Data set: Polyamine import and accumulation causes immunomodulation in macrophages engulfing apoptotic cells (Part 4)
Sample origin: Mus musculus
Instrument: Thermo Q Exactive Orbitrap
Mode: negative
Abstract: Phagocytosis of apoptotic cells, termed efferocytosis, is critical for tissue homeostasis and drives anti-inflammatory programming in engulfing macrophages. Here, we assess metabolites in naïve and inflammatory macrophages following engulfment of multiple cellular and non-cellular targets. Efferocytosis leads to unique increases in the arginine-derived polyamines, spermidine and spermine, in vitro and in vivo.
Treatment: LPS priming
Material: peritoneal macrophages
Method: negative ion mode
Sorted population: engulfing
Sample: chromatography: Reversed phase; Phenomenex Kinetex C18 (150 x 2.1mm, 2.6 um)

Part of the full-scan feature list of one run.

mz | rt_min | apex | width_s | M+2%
134.864 | 1.90 | 1.7e4 | 5 | -
461.159 | 1.90 | 1.4e4 | 2 | -
283.103 | 1.91 | 8.8e4 | 9 | -
425.109 | 1.91 | 2.0e4 | 2 | -
150.001 | 1.91 | 1.7e4 | 2 | -
270.207 | 1.92 | 4.1e4 | 3 | -
221.132 | 1.92 | 3.7e4 | 5 | -
137.939 | 1.92 | 2.4e4 | 5 | -
509.288 | 1.92 | 2.4e4 | 2 | -
367.160 | 1.92 | 1.8e4 | 9 | -
303.200 | 1.92 | 1.7e4 | 2 | -
205.107 | 1.92 | 1.7e4 | 3 | -
407.187 | 1.92 | 8.6e4 | 3 | -
144.922 | 1.92 | 2.8e4 | 16 | -
158.870 | 1.92 | 1.9e4 | 3 | -
160.867 | 1.92 | 1.7e4 | 2 | -
599.320 | 1.93 | 1.1e5 | 2 | -
307.194 | 1.93 | 1.1e5 | 3 | -
255.232 | 1.93 | 3.4e4 | 18 | -
421.202 | 1.93 | 2.6e4 | 2 | -
417.267 | 1.93 | 1.4e4 | 9 | -
111.038 | 1.93 | 1.2e4 | 10 | -
173.117 | 1.93 | 1.1e4 | 4 | -
337.205 | 1.93 | 8.9e4 | 2 | -
155.107 | 1.93 | 2.5e4 | 8 | -
367.231 | 1.93 | 2.1e4 | 1 | -
212.978 | 1.93 | 1.6e4 | 9 | -
473.282 | 1.94 | 6.7e4 | 2 | -
353.215 | 1.94 | 5.6e4 | 3 | -
381.231 | 1.94 | 5.1e4 | 2 | -
582.377 | 1.94 | 4.6e4 | 7 | -
287.081 | 1.94 | 1.8e4 | 1 | -
229.180 | 1.94 | 1.5e4 | 4 | -
225.110 | 1.95 | 1.6e5 | 2 | -
159.101 | 1.95 | 3.8e4 | 2 | -
417.210 | 1.95 | 2.1e4 | 2 | -
203.128 | 1.95 | 1.5e4 | 1 | -
311.117 | 1.95 | 1.4e4 | 9 | -
176.045 | 1.95 | 1.1e4 | 2 | -
834.528 | 1.95 | 1.1e4 | 6 | -
185.154 | 1.95 | 9.8e3 | 5 | -
473.402 | 1.95 | 7.4e4 | 2 | -
321.210 | 1.95 | 6.1e4 | 2 | -
351.220 | 1.95 | 4.7e4 | 2 | -
369.020 | 1.95 | 3.6e4 | 10 | -
469.282 | 1.95 | 2.6e4 | 2 | -
425.257 | 1.95 | 2.4e4 | 2 | -
221.103 | 1.95 | 2.2e4 | 13 | -
903.462 | 1.95 | 1.9e4 | 2 | -
444.142 | 1.95 | 1.7e4 | 7 | -
419.283 | 1.95 | 1.5e4 | 9 | -
120.037 | 1.95 | 1.2e4 | 6 | -
365.164 | 1.96 | 1.6e5 | 12 | -
940.462 | 1.96 | 6.1e4 | 2 | -
116.933 | 1.96 | 5.4e4 | 5 | -
524.299 | 1.96 | 4.4e4 | 3 | -
436.283 | 1.96 | 3.6e4 | 3 | -
578.346 | 1.96 | 3.3e4 | 2 | -
371.138 | 1.96 | 3.3e4 | 11 | -
395.247 | 1.96 | 3.2e4 | 2 | -
818.591 | 1.96 | 2.8e4 | 6 | -
497.167 | 1.96 | 2.4e4 | 6 | -
152.034 | 1.96 | 2.2e4 | 3 | -
389.274 | 1.96 | 2.2e4 | 10 | -
832.606 | 1.96 | 2.2e4 | 6 | -
383.174 | 1.96 | 2.1e4 | 8 | -
449.312 | 1.96 | 2.1e4 | 2 | -
131.989 | 1.96 | 1.7e4 | 4 | -
152.082 | 1.96 | 1.4e4 | 10 | -
760.513 | 1.96 | 1.2e4 | 7 | -
489.146 | 1.96 | 1.2e4 | 7 | -
305.197 | 1.97 | 1.1e5 | 13 | -
788.544 | 1.97 | 7.7e4 | 8 | 14
429.180 | 1.97 | 5.0e4 | 10 | -
213.149 | 1.97 | 4.5e4 | 3 | -
568.361 | 1.97 | 4.4e4 | 7 | -
411.169 | 1.97 | 3.8e4 | 12 | -
443.195 | 1.97 | 3.7e4 | 11 | -
383.036 | 1.97 | 3.4e4 | 9 | -
846.621 | 1.97 | 2.8e4 | 8 | -
911.458 | 1.97 | 2.4e4 | 2 | -
439.273 | 1.97 | 2.2e4 | 2 | -
564.330 | 1.97 | 2.1e4 | 2 | -
391.288 | 1.97 | 1.4e4 | 7 | -
197.013 | 1.97 | 1.2e4 | 3 | -
329.288 | 1.97 | 1.0e4 | 7 | -
153.991 | 1.97 | 3.7e4 | 13 | -
489.277 | 1.97 | 3.5e4 | 2 | -
357.122 | 1.97 | 3.3e4 | 11 | -
919.456 | 1.97 | 2.9e4 | 2 | -
403.288 | 1.97 | 2.4e4 | 13 | -
812.542 | 1.97 | 1.5e4 | 8 | -
69.016 | 1.97 | 1.3e4 | 6 | -
92.926 | 1.97 | 1.3e4 | 5 | -
804.575 | 1.97 | 1.2e4 | 4 | -
844.606 | 1.97 | 1.2e4 | 5 | -
455.267 | 1.97 | 8.7e3 | 6 | -
419.151 | 1.98 | 3.0e4 | 13 | -
297.047 | 1.98 | 2.4e4 | 2 | -
833.609 | 1.98 | 1.3e4 | 8 | -
294.179 | 1.99 | 4.8e4 | 2 | -
125.899 | 1.99 | 2.7e4 | 2 | -
405.268 | 2.00 | 2.1e4 | 3 | -
237.149 | 2.00 | 1.1e4 | 2 | -
813.547 | 2.00 | 9.3e3 | 3 | -
168.040 | 2.00 | 6.1e3 | 4 | -
810.528 | 2.01 | 2.6e4 | 8 | -
286.202 | 2.01 | 2.5e4 | 2 | -
786.528 | 2.01 | 2.1e4 | 6 | -
377.300 | 2.01 | 2.0e4 | 12 | -
836.543 | 2.01 | 1.4e4 | 7 | -
420.152 | 2.01 | 7.6e3 | 2 | -
420.290 | 2.01 | 7.4e3 | 11 | -
223.028 | 2.02 | 1.5e5 | 2 | -
240.058 | 2.02 | 9.4e4 | 2 | -
158.911 | 2.02 | 3.2e4 | 10 | -
465.304 | 2.02 | 2.0e4 | 2 | -
306.200 | 2.02 | 1.9e4 | 10 | -
224.027 | 2.02 | 1.6e4 | 2 | -
838.559 | 2.02 | 1.6e4 | 8 | -
405.304 | 2.02 | 1.2e4 | 9 | -
392.309 | 2.02 | 1.2e4 | 7 | -
361.278 | 2.02 | 1.2e4 | 12 | -
285.065 | 2.02 | 1.1e4 | 2 | -
444.197 | 2.02 | 7.1e3 | 5 | -
217.072 | 2.02 | 6.9e3 | 8 | -
136.890 | 2.02 | 1.5e5 | 10 | -
453.270 | 2.02 | 1.1e5 | 15 | -
366.221 | 2.02 | 4.7e4 | 16 | -
407.265 | 2.02 | 3.4e4 | 17 | -
132.899 | 2.02 | 2.7e4 | 10 | -
519.390 | 2.02 | 2.5e4 | 31 | -
153.867 | 2.02 | 7.4e3 | 11 | -
135.893 | 2.03 | 5.8e4 | 8 | -
425.185 | 2.03 | 2.9e4 | 13 | -
137.890 | 2.04 | 2.0e4 | 9 | -
172.050 | 2.04 | 5.7e3 | 2 | -
243.196 | 2.05 | 9.5e3 | 2 | -
179.093 | 2.05 | 7.9e3 | 9 | -
227.165 | 2.06 | 1.4e5 | 2 | -
313.238 | 2.06 | 1.3e4 | 3 | -
867.517 | 2.07 | 4.6e4 | 3 | -
207.138 | 2.07 | 1.7e4 | 3 | -
191.107 | 2.07 | 1.5e4 | 3 | -
148.087 | 2.07 | 5.0e3 | 5 | -
473.217 | 2.07 | 1.5e4 | 3 | -
241.180 | 2.07 | 1.0e4 | 5 | -
403.324 | 2.07 | 6.3e3 | 3 | -
211.133 | 2.08 | 2.3e4 | 3 | -
843.517 | 2.08 | 2.2e4 | 3 | -
886.552 | 2.08 | 8.0e3 | 6 | -
169.122 | 2.09 | 1.4e4 | 7 | -
306.200 | 2.09 | 9.0e3 | 4 | -
869.531 | 2.10 | 1.7e4 | 3 | -
103.002 | 2.12 | 4.4e3 | 4 | -
313.078 | 2.13 | 2.1e4 | 2 | -
96.027 | 2.13 | 4.3e3 | 4 | -
171.138 | 2.16 | 1.1e5 | 3 | -
111.007 | 2.16 | 4.9e3 | 3 | -
194.097 | 2.17 | 1.0e4 | 10 | -
341.174 | 2.18 | 2.1e4 | 28 | -
343.170 | 2.18 | 8.7e3 | 12 | -
533.351 | 2.18 | 8.1e3 | 9 | -
282.110 | 2.18 | 7.6e3 | 3 | -
271.227 | 2.18 | 1.5e4 | 3 | -
108.046 | 2.18 | 8.5e3 | 13 | -
306.200 | 2.18 | 8.2e3 | 6 | -
269.212 | 2.20 | 1.4e4 | 2 | -
125.017 | 2.21 | 1.3e4 | 15 | -
147.074 | 2.21 | 6.6e3 | 13 | -
92.010 | 2.21 | 3.9e4 | 14 | -
123.006 | 2.21 | 2.2e4 | 10 | -
108.046 | 2.21 | 1.1e4 | 4 | -
172.025 | 2.21 | 1.1e4 | 11 | -
226.109 | 2.21 | 9.5e3 | 6 | -
98.011 | 2.22 | 7.0e4 | 17 | -
165.985 | 2.22 | 1.9e4 | 13 | -
161.099 | 2.22 | 7.5e3 | 8 | -
146.022 | 2.23 | 1.3e4 | 8 | -
133.027 | 2.23 | 1.2e4 | 11 | -
177.985 | 2.23 | 1.0e4 | 8 | -
150.017 | 2.23 | 8.1e3 | 4 | -
185.154 | 2.24 | 2.9e4 | 2 | -
158.010 | 2.24 | 8.9e3 | 8 | -
268.095 | 2.24 | 7.2e3 | 4 | -
112.026 | 2.25 | 8.0e3 | 8 | -
147.055 | 2.26 | 1.1e4 | 6 | -
525.200 | 2.26 | 1.0e4 | 15 | -
148.033 | 2.26 | 1.0e4 | 7 | -
160.038 | 2.26 | 8.9e3 | 8 | -
108.008 | 2.26 | 8.9e3 | 6 | -
83.021 | 2.27 | 1.8e4 | 9 | -
165.004 | 2.28 | 1.2e4 | 13 | -
220.083 | 2.28 | 1.0e4 | 9 | -
122.011 | 2.28 | 9.9e3 | 9 | -
114.029 | 2.28 | 8.6e3 | 12 | -
205.159 | 2.29 | 5.5e4 | 2 | -
89.994 | 2.29 | 1.5e4 | 18 | -
147.038 | 2.29 | 1.4e4 | 5 | -
195.066 | 2.29 | 1.3e4 | 5 | -
109.050 | 2.29 | 9.5e3 | 5 | -
242.104 | 2.29 | 8.7e3 | 3 | -
118.023 | 2.29 | 8.7e3 | 7 | -
137.082 | 2.29 | 8.1e3 | 4 | -
168.999 | 2.29 | 1.6e4 | 18 | -
122.022 | 2.29 | 1.2e4 | 10 | -
114.006 | 2.29 | 1.2e4 | 15 | -
97.027 | 2.29 | 1.0e4 | 5 | -
208.062 | 2.29 | 8.9e3 | 5 | -
389.335 | 2.29 | 8.8e3 | 4 | -
94.924 | 2.29 | 8.5e3 | 2 | -
179.020 | 2.29 | 8.2e3 | 8 | -
118.013 | 2.30 | 1.1e4 | 12 | -
443.241 | 2.31 | 6.5e4 | 26 | 46
116.923 | 2.31 | 2.5e4 | 5 | -
108.046 | 2.31 | 1.9e4 | 2 | -
125.993 | 2.31 | 1.7e4 | 23 | -
167.020 | 2.31 | 1.6e4 | 26 | -
99.006 | 2.31 | 1.5e4 | 26 | -
102.001 | 2.31 | 1.4e4 | 16 | -
133.003 | 2.31 | 1.3e4 | 12 | -
125.009 | 2.31 | 1.1e4 | 10 | -
159.049 | 2.31 | 1.0e4 | 3 | -
123.901 | 2.31 | 1.0e4 | 5 | -
174.085 | 2.31 | 9.8e3 | 11 | -
106.036 | 2.31 | 9.4e4 | 8 | -
68.994 | 2.31 | 1.2e4 | 4 | -
98.043 | 2.31 | 1.1e4 | 5 | -
199.169 | 2.33 | 9.6e4 | 2 | -
160.934 | 2.33 | 8.8e3 | 6 | -
297.243 | 2.34 | 2.3e4 | 4 | -
299.259 | 2.34 | 1.4e4 | 3 | -
389.335 | 2.34 | 9.4e3 | 4 | -
469.285 | 2.34 | 8.1e3 | 7 | -
116.923 | 2.35 | 2.7e4 | 11 | -
108.046 | 2.35 | 2.1e4 | 3 | -
128.011 | 2.35 | 1.2e4 | 14 | -
141.065 | 2.35 | 1.1e4 | 4 | -
329.288 | 2.35 | 8.8e3 | 4 | -
172.097 | 2.35 | 8.4e3 | 4 | -
181.072 | 2.35 | 8.0e3 | 4 | -
291.111 | 2.35 | 1.3e4 | 10 | -
214.084 | 2.35 | 8.5e3 | 3 | -
81.003 | 2.36 | 1.3e4 | 14 | -
202.036 | 2.36 | 1.1e4 | 4 | -
183.030 | 2.36 | 1.1e4 | 2 | -
169.061 | 2.36 | 9.7e3 | 5 | -
168.077 | 2.36 | 7.9e3 | 2 | -
124.026 | 2.37 | 1.4e4 | 21 | -
207.088 | 2.38 | 1.2e4 | 6 | -
128.024 | 2.38 | 1.2e4 | 13 | -
193.036 | 2.38 | 1.2e4 | 2 | -
122.046 | 2.38 | 9.6e3 | 3 | -
133.027 | 2.38 | 9.6e3 | 4 | -
202.109 | 2.39 | 1.3e4 | 18 | -
509.361 | 2.39 | 1.3e4 | 21 | -
67.000 | 2.39 | 8.4e3 | 6 | -
160.934 | 2.39 | 1.4e4 | 28 | -
85.998 | 2.39 | 1.4e4 | 21 | -
148.033 | 2.39 | 1.4e4 | 4 | -
199.081 | 2.39 | 1.3e4 | 11 | -
205.965 | 2.39 | 1.1e4 | 5 | -
168.030 | 2.39 | 9.6e3 | 5 | -
92.973 | 2.39 | 9.3e3 | 3 | -
179.093 | 2.40 | 1.1e4 | 3 | -
122.011 | 2.40 | 9.5e3 | 9 | -
362.286 | 2.40 | 2.3e4 | 25 | -
141.066 | 2.40 | 1.4e4 | 5 | -
270.111 | 2.40 | 1.2e4 | 10 | -
195.067 | 2.40 | 1.1e4 | 4 | -
235.073 | 2.40 | 1.0e4 | 8 | -
213.052 | 2.40 | 9.5e3 | 4 | -
116.923 | 2.41 | 3.3e4 | 8 | -
114.008 | 2.41 | 2.0e4 | 14 | -
244.083 | 2.41 | 1.5e4 | 38 | -
147.055 | 2.41 | 1.4e4 | 11 | -
192.088 | 2.41 | 1.2e4 | 13 | -
97.027 | 2.41 | 9.3e3 | 7 | -
417.340 | 2.42 | 1.5e4 | 25 | -
246.099 | 2.42 | 1.2e4 | 17 | -
241.120 | 2.42 | 1.6e4 | 16 | -
213.185 | 2.43 | 3.8e4 | 2 | -
116.931 | 2.43 | 2.7e4 | 15 | -
190.061 | 2.43 | 1.6e4 | 56 | -
305.127 | 2.43 | 1.5e4 | 27 | -
136.033 | 2.43 | 1.4e4 | 4 | -
206.075 | 2.43 | 1.3e4 | 5 | -
249.089 | 2.43 | 1.2e4 | 6 | -
209.057 | 2.43 | 1.2e4 | 22 | -
392.309 | 2.43 | 1.2e4 | 2 | -
70.011 | 2.43 | 1.2e4 | 5 | -
253.095 | 2.43 | 1.2e4 | 7 | -
175.073 | 2.43 | 1.1e4 | 4 | -
214.084 | 2.43 | 1.1e4 | 4 | -
105.027 | 2.43 | 9.1e3 | 3 | -
116.923 | 2.44 | 5.8e4 | 10 | -
187.098 | 2.44 | 1.8e4 | 41 | -
109.050 | 2.44 | 1.2e4 | 9 | -
99.007 | 2.44 | 1.5e4 | 30 | -
220.083 | 2.44 | 1.3e4 | 34 | -
276.100 | 2.44 | 1.3e4 | 7 | -
124.039 | 2.44 | 1.2e4 | 4 | -
239.068 | 2.44 | 1.2e4 | 12 | -
109.058 | 2.44 | 1.1e4 | 3 | -
205.965 | 2.45 | 1.3e4 | 8 | -
185.070 | 2.45 | 1.2e4 | 9 | -
192.052 | 2.45 | 1.1e4 | 14 | -
125.045 | 2.45 | 9.4e3 | 2 | -
277.217 | 2.46 | 3.6e4 | 2 | -
116.931 | 2.46 | 3.1e4 | 9 | -
147.038 | 2.46 | 1.5e4 | 9 | -
132.006 | 2.46 | 1.4e4 | 26 | -
85.028 | 2.46 | 1.4e4 | 7 | -
170.071 | 2.46 | 1.2e4 | 4 | -
240.089 | 2.46 | 1.0e4 | 3 | -
171.101 | 2.46 | 2.4e4 | 2 | -
96.044 | 2.46 | 1.6e4 | 66 | -
137.022 | 2.47 | 9.1e3 | 3 | -
114.008 | 2.48 | 1.8e4 | 7 | -
129.044 | 2.48 | 1.6e4 | 62 | -
199.081 | 2.48 | 1.5e4 | 33 | -
162.049 | 2.48 | 1.4e4 | 20 | -
156.040 | 2.48 | 1.1e4 | 2 | -
89.994 | 2.48 | 1.0e4 | 2 | -
178.025 | 2.48 | 8.7e3 | 3 | -
371.120 | 2.49 | 2.9e4 | 2 | -
311.099 | 2.49 | 2.0e4 | 2 | -
197.082 | 2.49 | 1.8e4 | 68 | -
131.060 | 2.49 | 1.5e4 | 47 | -
293.127 | 2.49 | 1.4e4 | 20 | -
169.061 | 2.49 | 1.3e4 | 13 | -
91.012 | 2.49 | 1.2e4 | 34 | -
283.264 | 2.49 | 1.1e4 | 18 | -
183.030 | 2.49 | 9.4e3 | 5 | -
257.079 | 2.49 | 9.3e3 | 5 | -
267.100 | 2.49 | 9.1e3 | 3 | -
176.082 | 2.50 | 1.7e4 | 43 | -
226.109 | 2.50 | 1.6e4 | 32 | -
151.069 | 2.50 | 1.4e4 | 44 | -
176.065 | 2.50 | 1.2e4 | 20 | -
195.067 | 2.50 | 1.1e4 | 2 | -
208.062 | 2.50 | 8.7e3 | 9 | -
192.077 | 2.50 | 2.1e4 | 76 | -
119.007 | 2.50 | 9.6e3 | 7 | -
175.098 | 2.51 | 1.6e4 | 51 | -
207.088 | 2.51 | 1.3e4 | 3 | -
239.068 | 2.51 | 1.2e4 | 5 | -
137.082 | 2.51 | 1.2e4 | 10 | -
96.027 | 2.51 | 1.1e4 | 5 | -
93.021 | 2.51 | 9.6e3 | 2 | -
181.072 | 2.52 | 1.3e4 | 2 | -
106.048 | 2.53 | 2.2e4 | 6 | -
114.008 | 2.53 | 1.8e4 | 4 | -
172.025 | 2.53 | 9.4e3 | 4 | -
391.305 | 2.53 | 4.4e4 | 44 | -
152.082 | 2.53 | 1.5e4 | 47 | -
222.078 | 2.53 | 1.3e4 | 18 | -
182.056 | 2.53 | 1.2e4 | 19 | -
267.111 | 2.53 | 1.0e4 | 6 | -
253.120 | 2.53 | 9.4e3 | 2 | -
174.085 | 2.53 | 9.0e3 | 4 | -
137.058 | 2.53 | 8.8e3 | 5 | -
108.046 | 2.54 | 2.7e4 | 5 | -
174.049 | 2.54 | 1.3e4 | 5 | -
122.046 | 2.54 | 1.2e4 | 8 | -
70.011 | 2.54 | 1.1e4 | 11 | -
67.000 | 2.54 | 1.1e4 | 4 | -
156.040 | 2.54 | 9.4e3 | 3 | -
116.923 | 2.55 | 3.8e4 | 10 | -
137.071 | 2.55 | 1.7e4 | 32 | -
150.049 | 2.55 | 1.3e4 | 42 | -
202.036 | 2.55 | 1.1e4 | 4 | -
182.949 | 2.55 | 1.0e4 | 12 | -
303.232 | 2.56 | 6.3e4 | 2 | -
257.115 | 2.56 | 1.6e4 | 42 | -
105.019 | 2.56 | 1.4e4 | 25 | -
557.496 | 2.56 | 1.4e4 | 2 | -
128.011 | 2.57 | 1.1e4 | 5 | -
98.043 | 2.57 | 1.0e4 | 4 | -
329.248 | 2.58 | 3.4e4 | 2 | -
116.931 | 2.58 | 2.8e4 | 9 | -
83.026 | 2.58 | 2.4e4 | 14 | -
195.067 | 2.58 | 1.2e4 | 9 | -
178.025 | 2.58 | 1.0e4 | 6 | -
153.991 | 2.58 | 8.9e3 | 3 | -
201.041 | 2.59 | 1.0e4 | 4 | -
255.232 | 2.59 | 7.7e3 | 3 | -
145.059 | 2.59 | 1.5e4 | 54 | -
534.408 | 2.60 | 1.7e4 | 46 | -
68.994 | 2.60 | 9.4e3 | 6 | -
311.295 | 2.61 | 3.9e4 | 4 | -
203.093 | 2.61 | 2.1e4 | 58 | -
114.008 | 2.61 | 1.7e4 | 3 | -
168.030 | 2.61 | 1.3e4 | 10 | -
242.104 | 2.61 | 1.1e4 | 12 | -
235.073 | 2.61 | 1.1e4 | 5 | -
201.052 | 2.61 | 1.1e4 | 2 | -
154.040 | 2.61 | 9.6e3 | 6 | -
885.548 | 2.61 | 1.7e4 | 45 | -
124.058 | 2.61 | 1.7e4 | 47 | -
